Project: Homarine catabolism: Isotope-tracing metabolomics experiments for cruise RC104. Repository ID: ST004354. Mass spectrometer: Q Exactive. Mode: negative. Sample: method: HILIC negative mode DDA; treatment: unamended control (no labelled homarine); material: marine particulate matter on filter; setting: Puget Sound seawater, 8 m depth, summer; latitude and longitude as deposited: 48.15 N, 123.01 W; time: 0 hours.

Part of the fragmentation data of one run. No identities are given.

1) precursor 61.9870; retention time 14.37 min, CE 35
#;m/z;Intensität
1;61.9871;100
2;61.9952;27
3;60.9919;1

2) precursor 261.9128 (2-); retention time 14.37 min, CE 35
#;m/z;Intensität
1;257.9289;100
2;261.9127;56
3;270.9200;38
4;217.4489;38
5;74.9925;36
6;244.9390;34
7;258.4292;31
8;248.9234;28
9;235.9332;20
10;222.9430;18

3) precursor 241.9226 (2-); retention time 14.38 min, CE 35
#;m/z;Intensität
1;228.9328;100
2;241.9227;95
3;74.9925;88
4;215.9439;63
5;229.4333;26
6;202.9537;21
7;228.9440;18
8;215.9541;16
9;250.9394;16
10;228.4448;15

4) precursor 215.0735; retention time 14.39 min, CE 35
#;m/z;Intensität
1;215.0736;100
2;148.9609;24
3;66.9648;22
4;149.1155;13
5;65.9570;11
6;147.0998;8
7;174.9402;5
8;144.0081;5
9;143.9997;5
10;192.9511;4

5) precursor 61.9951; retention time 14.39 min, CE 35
#;m/z;Intensität
1;61.9871;100
2;61.9952;26
3;60.9919;1

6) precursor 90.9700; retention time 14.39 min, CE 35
#;m/z;Intensität
1;90.9702;100
2;74.9896;11
3;50.0024;5
4;59.9662;1
5;64.0181;1
6;65.0132;1
7;57.8962;1
8;80.8902;1
9;61.9736;1

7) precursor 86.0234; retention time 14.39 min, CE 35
#;m/z;Intensität
1;86.0235;100
2;73.0977;13
3;73.0849;10
4;77.0269;9
5;79.9206;9

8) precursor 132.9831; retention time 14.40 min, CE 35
#;m/z;Intensität
1;132.9832;100
2;74.9925;9
3;93.0001;4
4;91.0289;2
5;65.0133;2
6;106.0398;2
7;115.0025;1
8;92.0321;1

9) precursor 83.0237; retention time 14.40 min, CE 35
#;m/z;Intensität
1;83.0238;100
2;65.0133;1

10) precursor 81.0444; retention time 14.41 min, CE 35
#;m/z;Intensität
1;81.0446;100
2;65.0133;18
3;64.0180;6
4;78.9578;2
5;76.0806;1
6;72.8798;1

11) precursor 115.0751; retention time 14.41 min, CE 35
#;m/z;Intensität
1;115.0753;100
2;74.9926;46
3;73.0395;20
4;71.0126;13
5;71.0490;11
6;89.0133;8
7;97.9305;6
8;59.0126;5
9;66.9565;5

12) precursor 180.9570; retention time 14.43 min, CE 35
#;m/z;Intensität
1;74.9925;100
2;140.9645;40
3;158.9753;12
4;180.9572;3
5;93.0332;2

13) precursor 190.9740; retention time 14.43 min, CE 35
#;m/z;Intensität
1;190.9742;100
2;164.9387;4
3;132.9834;3
4;150.9585;2
5;90.9701;2
6;134.9809;1

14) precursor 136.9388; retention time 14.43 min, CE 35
#;m/z;Intensität
1;136.9391;100
2;79.9562;1

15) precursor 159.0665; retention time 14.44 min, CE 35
#;m/z;Intensität
1;78.9177;100
2;118.9409;78
3;74.9926;68
4;159.0666;46
5;106.0399;44
6;132.0555;30
7;65.0133;30
8;136.9517;18
9;76.9902;17
10;118.0399;14

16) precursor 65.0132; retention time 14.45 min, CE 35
#;m/z;Intensität
1;65.0133;100
2;64.0054;3
3;64.9691;1

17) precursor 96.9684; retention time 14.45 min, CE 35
#;m/z;Intensität
1;79.9561;100

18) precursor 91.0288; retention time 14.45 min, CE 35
#;m/z;Intensität
1;91.0289;100
2;74.9896;48
3;50.0024;22
4;59.9661;9
5;64.0180;6
6;75.9611;3
7;65.0133;3
8;59.9955;2

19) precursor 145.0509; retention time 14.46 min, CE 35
#;m/z;Intensität
1;118.0399;100
2;145.0508;36
3;100.9247;9
4;77.0131;8
5;73.0495;7
6;69.9080;5
7;123.0388;5
8;127.0486;5
9;121.0426;4
10;62.0068;4

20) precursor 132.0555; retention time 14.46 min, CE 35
#;m/z;Intensität
1;91.0289;100
2;132.0557;95
3;67.0289;63
4;105.0446;32
5;81.0446;24
6;65.0133;15
7;74.9926;15
8;93.0001;7
9;64.0180;6
10;50.0025;5

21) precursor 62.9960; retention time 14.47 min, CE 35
#;m/z;Intensität
1;62.9961;100
2;60.9919;1

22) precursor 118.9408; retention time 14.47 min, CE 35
#;m/z;Intensität
1;118.9409;100
2;95.9510;34
3;91.0289;1

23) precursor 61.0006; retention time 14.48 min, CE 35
#;m/z;Intensität
1;60.9918;100

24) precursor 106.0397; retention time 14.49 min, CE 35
#;m/z;Intensität
1;106.0399;100
2;65.0133;14
3;64.0180;11
4;79.0289;1

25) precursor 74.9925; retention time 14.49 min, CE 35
#;m/z;Intensität
1;74.9926;100

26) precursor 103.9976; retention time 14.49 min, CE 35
#;m/z;Intensität
1;60.0079;100
2;72.9145;7
3;90.9254;6

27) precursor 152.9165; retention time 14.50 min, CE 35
#;m/z;Intensität
1;152.9166;100
2;152.9699;1

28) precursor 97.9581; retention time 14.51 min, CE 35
#;m/z;Intensität
1;97.9583;100
2;80.9555;4
3;81.9519;1
4;80.9598;1

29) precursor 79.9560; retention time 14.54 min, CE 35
#;m/z;Intensität
1;79.9561;100

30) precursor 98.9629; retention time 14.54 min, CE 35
#;m/z;Intensität
1;98.9628;100
2;81.9519;22

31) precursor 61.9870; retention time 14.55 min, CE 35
#;m/z;Intensität
1;61.9872;100
2;61.9952;31

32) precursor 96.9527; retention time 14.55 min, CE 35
#;m/z;Intensität
1;79.9561;100

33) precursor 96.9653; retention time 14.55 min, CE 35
#;m/z;Intensität
1;79.9561;100

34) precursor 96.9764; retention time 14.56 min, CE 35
#;m/z;Intensität
1;79.9561;100

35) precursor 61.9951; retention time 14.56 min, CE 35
#;m/z;Intensität
1;61.9871;100
2;61.9952;33

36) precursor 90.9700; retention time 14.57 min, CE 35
#;m/z;Intensität
1;90.9701;100
2;74.9895;18
3;50.0024;12
4;64.0180;3
5;75.9611;2
6;59.9662;1
7;65.0133;1
8;64.0054;1
9;88.0316;1

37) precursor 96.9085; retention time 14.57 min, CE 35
#;m/z;Intensität
1;79.9561;100

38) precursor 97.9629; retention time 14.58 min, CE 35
#;m/z;Intensität
1;97.9628;100
2;80.9555;22
3;81.9519;9
4;80.9602;3

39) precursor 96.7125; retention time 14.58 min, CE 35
#;m/z;Intensität
1;79.9561;100

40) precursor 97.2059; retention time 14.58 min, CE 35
#;m/z;Intensität
1;79.9561;100

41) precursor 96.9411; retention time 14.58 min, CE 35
#;m/z;Intensität
1;79.9561;100

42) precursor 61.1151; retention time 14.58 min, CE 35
#;m/z;Intensität
1;60.9919;100

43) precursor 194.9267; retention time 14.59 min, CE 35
#;m/z;Intensität
1;96.9589;100

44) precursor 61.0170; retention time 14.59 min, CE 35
#;m/z;Intensität
1;60.9919;100

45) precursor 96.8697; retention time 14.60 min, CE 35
#;m/z;Intensität
1;79.9561;100

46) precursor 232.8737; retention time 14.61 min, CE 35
#;m/z;Intensität
1;152.9167;100
2;232.8741;51
3;96.9589;45
4;170.9274;9

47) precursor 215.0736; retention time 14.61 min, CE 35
#;m/z;Intensität
1;215.0736;100
2;66.9648;22
3;149.1155;13
4;65.9570;12
5;147.0998;8
6;144.0080;5
7;143.9998;5
8;93.0527;4
9;142.9963;4
10;138.0385;3

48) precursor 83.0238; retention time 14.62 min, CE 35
#;m/z;Intensität
1;83.0239;100
2;65.0133;2
3;56.0004;1
4;69.9481;1
5;69.9226;1

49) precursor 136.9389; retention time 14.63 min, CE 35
#;m/z;Intensität
1;136.9390;100

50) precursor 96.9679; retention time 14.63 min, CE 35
#;m/z;Intensität
1;79.9561;100

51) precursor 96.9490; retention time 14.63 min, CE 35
#;m/z;Intensität
1;79.9561;100

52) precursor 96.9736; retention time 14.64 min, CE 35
#;m/z;Intensität
1;79.9561;100

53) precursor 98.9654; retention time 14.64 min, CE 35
#;m/z;Intensität
1;98.9628;100
2;81.9519;22

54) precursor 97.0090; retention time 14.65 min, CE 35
#;m/z;Intensität
1;79.9561;100

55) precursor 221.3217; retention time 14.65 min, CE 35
#;m/z;Intensität
1;138.9365;100
2;140.9323;88
3;98.9545;23
4;136.9390;11
5;100.9591;8
6;157.0487;7
7;116.9677;7
8;98.9626;7
9;106.9542;7
10;73.0153;6

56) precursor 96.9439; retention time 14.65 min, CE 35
#;m/z;Intensität
1;79.9561;100

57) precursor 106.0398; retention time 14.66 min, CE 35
#;m/z;Intensität
1;106.0398;100
2;65.0133;15
3;64.0180;8
4;79.0290;1
5;65.0782;1
6;103.0287;1
7;101.9630;1
8;73.0045;1

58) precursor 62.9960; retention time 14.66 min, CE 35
#;m/z;Intensität
1;62.9961;100

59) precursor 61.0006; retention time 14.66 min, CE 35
#;m/z;Intensität
1;60.9919;100

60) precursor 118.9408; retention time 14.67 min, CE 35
#;m/z;Intensität
1;118.9409;100
2;95.9510;28
